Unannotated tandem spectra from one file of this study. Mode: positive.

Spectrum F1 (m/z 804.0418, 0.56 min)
mz: 62.998 79.048 84.990 165.106 186.075 204.086 403.219 475.895
abundance: 5 8 6 7 18 100 8 8

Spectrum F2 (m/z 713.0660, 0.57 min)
mz: 51.945 52.004 56.061 123.092 138.164 177.043 179.040 230.046 232.044 283.049 285.046 287.043 289.040 336.052 338.049 340.046 342.041 358.400 546.377 566.397
abundance: 3 3 3 4 4 22 26 7 6 40 100 61 10 18 59 46 9 4 5 5

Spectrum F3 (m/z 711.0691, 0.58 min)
mz: 54.917 60.066 67.005 92.889 101.967 101.974 177.043 179.040 232.042 283.048 285.046 287.043 336.052 338.049 340.046 378.778 475.298 495.723
abundance: 6 5 6 6 6 5 24 18 7 74 100 25 27 67 24 7 8 7

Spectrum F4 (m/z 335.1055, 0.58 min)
mz: 56.056 61.394 77.141 78.336 115.658 335.105
abundance: 8 5 7 6 8 100

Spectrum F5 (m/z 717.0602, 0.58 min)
mz: 76.986 292.961 328.269 407.014 413.772 576.811
abundance: 67 97 90 100 93 93

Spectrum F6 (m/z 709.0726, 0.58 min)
mz: 89.997 189.829 205.211 283.049
abundance: 94 89 88 100

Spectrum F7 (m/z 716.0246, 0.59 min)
mz: 54.643 91.293 111.215 112.938 142.449 191.043 250.201
abundance: 66 100 63 71 67 72 83

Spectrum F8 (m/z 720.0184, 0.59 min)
mz: 66.431 71.308 75.761 76.720 109.197 374.034 640.564
abundance: 87 82 92 85 86 100 98

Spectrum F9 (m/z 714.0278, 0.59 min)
mz: 53.012 74.919 111.123 207.909 352.797 432.436
abundance: 75 71 78 88 100 98

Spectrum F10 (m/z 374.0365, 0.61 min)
mz: 80.948 120.003 134.018 140.067 169.985 176.040 216.922 237.972 305.959 328.069 340.048 356.026 374.035
abundance: 2 6 1 1 9 1 1 4 2 2 2 1 100

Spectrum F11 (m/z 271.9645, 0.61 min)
mz: 134.019 135.002 135.977 136.006 136.048 154.047 160.034 214.006 271.964
abundance: 4 3 14 3 7 3 5 100 34

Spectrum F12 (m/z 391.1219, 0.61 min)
mz: 62.038 71.085 80.948 104.107 120.003 149.023 167.034 198.974 206.894 214.006 221.018 280.060 280.091 281.992 302.074 391.116
abundance: 2 2 4 11 5 20 3 11 3 4 19 4 100 15 4 3

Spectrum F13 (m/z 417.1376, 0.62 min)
mz: 50.066 73.942 96.921 104.101 104.106 165.005 173.814 174.803 198.974 221.018 222.866 280.060 280.091 281.094 281.993 293.799 417.133
abundance: 2 2 10 3 15 3 3 3 16 20 4 5 100 16 6 4 5

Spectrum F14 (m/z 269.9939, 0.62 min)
mz: 134.018
abundance: 100

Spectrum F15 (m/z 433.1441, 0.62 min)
mz: 90.977 104.107 160.034 160.968 161.039 221.018 226.951 228.955 280.091 344.894 375.036 426.346 433.143
abundance: 12 9 15 8 7 17 15 13 100 8 34 10 10

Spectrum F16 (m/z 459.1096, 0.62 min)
mz: 65.960 75.071 205.050 221.018 254.924 255.976 280.091 391.011
abundance: 5 5 6 12 7 9 100 13

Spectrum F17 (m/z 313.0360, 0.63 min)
mz: 63.954 106.950 108.948 134.018 158.964 160.034 164.929 176.065 176.936 177.024 192.998 198.876 244.923 245.048
abundance: 2 2 19 24 2 5 2 3 13 100 3 3 8 6

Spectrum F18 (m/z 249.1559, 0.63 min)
mz: 112.037 112.895 118.086 122.924 132.076 180.903 191.040
abundance: 2 100 46 5 3 49 3

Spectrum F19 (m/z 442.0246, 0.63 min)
mz: 169.985 374.036 396.016
abundance: 4 100 3

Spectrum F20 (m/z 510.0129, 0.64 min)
mz: 84.014 155.807 179.937 264.320 374.035 382.193 390.011 396.019
abundance: 8 9 9 11 100 12 22 12

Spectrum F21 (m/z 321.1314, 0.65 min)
mz: 53.002 117.899 117.942 164.929 284.886 321.130
abundance: 5 6 6 11 11 100

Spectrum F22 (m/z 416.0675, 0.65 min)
mz: 104.107 280.091 286.845 303.317 368.270
abundance: 20 100 21 15 12

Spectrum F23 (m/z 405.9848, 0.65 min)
mz: 77.990 92.072 119.974 134.018 231.068 405.983
abundance: 17 17 16 22 21 100

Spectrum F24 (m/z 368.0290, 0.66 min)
mz: 135.048 192.823 232.021 238.985 256.712 350.016 368.028
abundance: 7 7 7 15 6 8 100

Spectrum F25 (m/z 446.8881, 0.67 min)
mz: 106.951 172.095 242.924 285.150
abundance: 59 41 100 39

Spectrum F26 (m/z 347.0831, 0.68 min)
mz: 171.127 180.903 281.115 328.047 347.081
abundance: 42 100 40 48 86

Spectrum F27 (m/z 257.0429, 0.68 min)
mz: 112.852 122.151 153.160 158.921 240.195
abundance: 10 11 10 100 26

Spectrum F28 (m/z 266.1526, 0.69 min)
mz: 117.481 120.434 122.071 244.628 266.150
abundance: 9 9 9 9 100

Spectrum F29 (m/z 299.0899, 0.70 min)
mz: 73.033 112.087 157.188 253.789
abundance: 64 74 78 100

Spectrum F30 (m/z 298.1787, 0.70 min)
mz: 68.972 73.934 104.107 158.922 200.154 238.991 271.336 298.178
abundance: 20 20 100 39 25 48 25 94

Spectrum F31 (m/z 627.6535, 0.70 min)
mz: 183.817 262.740 301.056 341.351 627.646
abundance: 10 9 10 100 22

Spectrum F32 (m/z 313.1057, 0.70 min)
mz: 64.140 64.263 64.272 64.330 93.920 114.526 120.087 122.329 191.703
abundance: 80 77 74 72 94 100 100 84 94

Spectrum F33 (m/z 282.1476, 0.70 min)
mz: 53.925 115.030 138.154 142.948 150.076 205.950 250.176
abundance: 8 10 9 100 11 9 30

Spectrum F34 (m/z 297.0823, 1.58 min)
mz: 57.133 60.958 61.542 75.688 79.065 95.467 96.484 98.517 145.359 260.202
abundance: 70 63 66 72 71 79 88 86 76 100

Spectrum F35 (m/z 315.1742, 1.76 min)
mz: 50.540 91.054 117.070 146.546 149.059
abundance: 3 8 100 4 5

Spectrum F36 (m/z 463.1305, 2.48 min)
mz: 71.083 118.004 127.013 192.211 223.064 299.060 392.771
abundance: 30 36 36 37 84 100 44

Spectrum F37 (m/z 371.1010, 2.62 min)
mz: 59.011 60.086 73.047 75.996 123.972 224.258 271.173 285.007 355.067
abundance: 54 49 70 57 57 57 62 92 100

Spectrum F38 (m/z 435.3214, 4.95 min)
mz: 106.651 108.813 127.406 221.481 224.274 297.204
abundance: 83 81 97 100 95 96

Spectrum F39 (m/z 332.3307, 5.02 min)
mz: 62.460 85.310 88.424 115.302 118.106 149.059 332.330
abundance: 7 6 5 7 6 39 100

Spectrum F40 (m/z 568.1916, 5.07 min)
mz: 78.099 80.078 91.860 105.010 106.984 108.958 149.046 167.055 181.070 223.064 237.078 281.048 285.010 297.083 299.061 355.070 359.027 371.099 415.035 503.106
abundance: 8 9 9 10 10 9 13 12 12 42 79 12 16 21 92 100 16 56 22 15

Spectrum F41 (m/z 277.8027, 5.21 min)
mz: 65.735 68.874 82.192 82.282 91.805 133.784 213.940 223.217 270.119
abundance: 66 77 79 82 78 85 92 87 100

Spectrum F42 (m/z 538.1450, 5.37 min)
mz: 170.110 199.914 223.063 281.049 297.082 299.060 503.103 519.328 520.182
abundance: 8 9 100 14 19 89 16 10 11

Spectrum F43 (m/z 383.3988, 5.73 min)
mz: 57.219 59.474 67.862 90.708 94.383 167.484 214.028 240.790
abundance: 77 75 86 85 97 100 91 99

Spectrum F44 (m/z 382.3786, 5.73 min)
mz: 55.042 133.851 165.198 277.919
abundance: 65 82 85 100

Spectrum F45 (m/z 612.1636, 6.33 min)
mz: 73.047 91.057 167.055 223.063 299.060 355.069 475.006 577.513
abundance: 25 30 37 37 100 87 38 42

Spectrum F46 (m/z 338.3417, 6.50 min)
mz: 64.890 81.090 128.106 142.948 226.058 248.242 253.796 261.810 336.654 338.340
abundance: 5 5 5 100 5 5 5 5 5 15

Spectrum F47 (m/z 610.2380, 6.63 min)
mz: 104.899 120.966 149.044 218.942 223.063 281.052 299.061 355.069 359.028 415.036 453.940 503.106
abundance: 10 58 13 54 16 22 100 44 18 40 13 21

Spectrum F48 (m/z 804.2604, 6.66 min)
mz: 91.293 101.463 140.690 157.603 363.047 498.625 511.483
abundance: 100 52 58 57 69 61 68

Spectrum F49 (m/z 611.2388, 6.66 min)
mz: 87.942 120.966 202.766 218.943 237.017 269.948 299.061 300.063 306.220 416.035 441.075 521.068 592.766
abundance: 26 89 29 100 27 30 69 62 27 42 29 27 33

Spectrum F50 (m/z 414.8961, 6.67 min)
mz: 56.056 81.053 120.966 218.943
abundance: 3 2 100 13

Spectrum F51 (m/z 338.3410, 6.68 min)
mz: 77.646 78.299 113.476 142.948 144.621 158.036 241.440 287.585 338.340
abundance: 4 5 5 100 5 6 5 6 25

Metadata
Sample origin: Homo sapiens
Mass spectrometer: Thermo Q Exactive Orbitrap
Genotype: empty vector control
Extract: butanol-methanol 1:1
Strain: CWR22res
Material: prostate cancer cells
Sample: chromatography: Reversed phase; Acquity CSH C18 (100 x 2.1mm, 1.7um); condition: CWR22res_EV
Project: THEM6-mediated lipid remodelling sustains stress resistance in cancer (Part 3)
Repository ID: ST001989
